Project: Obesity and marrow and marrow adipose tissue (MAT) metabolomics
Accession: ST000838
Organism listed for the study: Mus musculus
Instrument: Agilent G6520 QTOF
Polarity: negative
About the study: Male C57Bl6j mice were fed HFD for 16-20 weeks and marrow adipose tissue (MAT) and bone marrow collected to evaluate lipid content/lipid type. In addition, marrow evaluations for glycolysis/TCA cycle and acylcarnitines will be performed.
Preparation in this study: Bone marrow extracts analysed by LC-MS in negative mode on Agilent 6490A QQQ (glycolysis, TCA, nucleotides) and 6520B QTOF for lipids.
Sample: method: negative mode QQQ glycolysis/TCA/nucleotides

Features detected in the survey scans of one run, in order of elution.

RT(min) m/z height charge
27.60 511.289 8.8e2 -
27.60 291.103 8.8e2 -
27.60 403.189 8.6e2 -
27.61 485.272 1.1e3 -
27.61 285.103 8.8e2 -
27.61 420.237 7.9e2 -
27.63 418.234 1.5e3 -
27.63 346.096 1.1e3 -
27.63 356.996 1.0e3 -
27.65 432.273 1.2e3 -
27.65 545.300 1.2e3 -
27.65 329.929 1.1e3 -
27.65 617.351 1.1e3 1
27.65 326.190 9.0e2 -
27.65 518.298 8.4e2 -
27.65 388.972 7.4e2 -
27.66 177.044 9.6e2 -
27.66 332.137 8.0e2 -
27.66 419.281 7.7e2 -
27.70 275.108 1.0e3 -
27.71 531.309 1.6e3 -
27.71 445.245 1.3e3 -
27.71 419.216 1.2e3 -
27.71 543.297 1.0e3 -
27.71 415.180 8.6e2 -
27.71 340.040 8.2e2 -
27.73 477.274 1.0e3 -
27.73 476.318 1.0e3 -
27.73 395.873 8.7e2 -
27.73 365.231 7.5e2 -
27.75 326.025 1.5e3 -
27.75 432.269 9.3e2 -
27.75 199.807 9.0e2 -
27.75 359.114 8.2e2 -
27.76 352.862 1.1e3 -
27.76 423.096 1.1e3 -
27.78 297.154 1.1e3 -
27.80 519.283 1.0e3 -
27.80 177.041 9.6e2 -
27.80 417.189 7.9e2 -
27.80 558.320 7.6e2 -
27.80 221.845 7.4e2 -
27.81 458.230 1.0e3 -
27.81 459.315 9.0e2 -
27.81 591.330 8.6e2 -
27.81 533.294 7.8e2 -
27.81 448.269 7.7e2 -
27.83 317.096 1.3e3 -
27.83 261.128 7.9e2 -
27.83 368.889 7.7e2 -
27.85 638.340 9.4e2 -
27.85 289.098 8.8e2 -
27.86 431.185 1.2e3 -
27.86 500.263 1.0e3 -
27.86 361.194 8.3e2 -
27.88 233.062 1.2e3 -
27.88 681.354 1.1e3 -
27.88 475.284 1.0e3 -
27.88 581.358 8.2e2 -
27.88 415.188 7.9e2 -
27.88 619.340 7.9e2 -
27.89 471.263 1.4e3 -
27.89 477.280 9.6e2 -
27.89 528.297 8.4e2 -
27.91 272.890 9.8e2 -
27.91 477.268 9.1e2 -
27.91 666.332 7.7e2 -
27.93 579.332 1.2e3 -
27.93 622.329 1.1e3 -
27.93 330.090 9.8e2 -
27.93 372.141 9.6e2 -
27.93 174.061 9.2e2 -
27.93 375.186 7.5e2 -
27.94 637.344 1.3e3 -
27.94 546.311 9.2e2 -
27.94 423.097 8.7e2 -
27.94 191.024 8.6e2 -
27.94 459.310 8.1e2 -
27.94 422.111 7.5e2 -
27.96 531.302 1.6e3 -
27.96 235.926 1.0e3 -
27.96 516.281 9.3e2 -
27.96 177.044 9.0e2 -
27.96 401.204 8.3e2 -
27.96 374.142 7.5e2 -
27.98 460.237 1.1e3 -
27.98 709.362 8.5e2 -
27.98 318.069 8.5e2 -
27.98 419.275 8.3e2 -
27.98 544.303 7.9e2 -
27.99 665.348 1.0e3 -
27.99 755.393 7.6e2 -
27.99 333.111 7.5e2 -
28.01 291.100 9.5e2 -
28.03 458.224 1.1e3 -
28.04 389.122 1.2e3 -
28.04 460.242 1.2e3 -
28.04 458.236 1.1e3 -
28.04 281.255 7.7e2 -
28.06 546.317 8.9e2 -
28.06 415.182 8.0e2 -
28.08 227.203 1.0e3 -
28.08 431.180 9.5e2 -
28.08 518.292 7.7e2 -
28.08 528.286 7.5e2 -
28.09 473.271 1.5e3 -
28.09 294.895 1.0e3 -
28.09 448.269 7.4e2 -
28.11 209.065 1.2e3 -
28.11 219.848 1.1e3 -
28.13 486.258 1.6e3 -
28.13 272.887 1.1e3 -
28.14 516.290 1.1e3 -
28.14 447.264 1.1e3 -
28.14 581.360 1.0e3 -
28.14 538.969 8.3e2 -
28.14 435.286 8.3e2 -
28.14 543.302 8.2e2 -
28.14 193.055 7.8e2 -
28.16 332.133 9.6e2 -
28.16 477.277 8.8e2 -
28.16 359.107 7.8e2 -
28.18 485.271 9.9e2 -
28.18 293.179 9.6e2 -
28.18 591.334 9.6e2 -
28.19 177.042 1.1e3 -
28.19 607.365 8.4e2 -
28.21 727.366 1.3e3 -
28.21 605.350 1.0e3 -
28.21 214.918 9.4e2 -
28.23 458.227 8.7e2 -
28.23 348.092 8.7e2 -
28.24 253.017 1.6e3 -
28.24 499.282 1.3e3 -
28.24 291.104 9.4e2 -
28.26 260.922 1.3e3 -
28.26 474.846 7.7e2 -
28.26 196.999 7.7e2 -
28.26 230.920 7.5e2 -
28.28 545.295 1.0e3 -
28.28 391.122 7.8e2 -
28.29 434.299 1.1e3 -
28.29 317.095 1.1e3 -
28.29 263.059 9.9e2 -
28.29 404.998 9.2e2 -
28.31 431.187 1.1e3 -
28.31 367.890 8.4e2 -
28.31 434.974 7.5e2 -
28.33 346.097 1.2e3 -
28.33 475.282 1.1e3 -
28.33 221.845 7.5e2 -
28.33 374.149 7.4e2 -
28.34 474.263 1.0e3 -
28.34 348.882 9.6e2 -
28.34 683.344 8.1e2 -
28.34 275.056 7.9e2 -
28.36 518.286 9.8e2 -
28.36 329.930 8.5e2 -
28.36 415.185 8.0e2 -
28.38 390.131 1.2e3 -
28.38 477.270 1.1e3 -
28.38 291.102 1.0e3 -
28.39 458.225 9.2e2 -
28.39 318.070 9.2e2 -
28.39 403.184 8.8e2 -
28.39 194.988 7.6e2 -
28.41 664.337 1.2e3 -
28.41 464.278 9.1e2 -
28.41 450.109 7.6e2 -
28.43 505.286 1.4e3 -
28.43 447.271 1.1e3 -
28.43 397.868 8.3e2 -
28.43 332.136 8.3e2 -
28.44 531.297 1.2e3 -
28.44 543.293 8.5e2 -
28.46 446.237 1.3e3 -
28.46 418.233 1.2e3 -
28.46 699.357 1.1e3 -
28.46 491.273 1.1e3 -
28.46 459.306 8.5e2 -
28.48 617.347 8.2e2 -
28.48 391.127 8.0e2 -
28.48 464.269 7.7e2 -
28.49 473.270 1.5e3 -
28.49 546.317 9.9e2 -
28.49 500.269 9.8e2 -
28.49 360.145 9.3e2 -
28.49 191.022 7.8e2 -
28.51 504.285 1.3e3 -
28.51 297.031 1.1e3 -
28.51 263.056 8.0e2 -
28.53 294.892 1.3e3 -
28.53 375.186 7.4e2 -
28.54 416.273 1.3e3 -
28.54 516.293 1.1e3 -
28.54 661.374 1.1e3 -
28.54 623.321 8.3e2 -
28.56 346.100 1.1e3 -
28.56 543.302 1.0e3 -
28.56 333.112 7.4e2 -
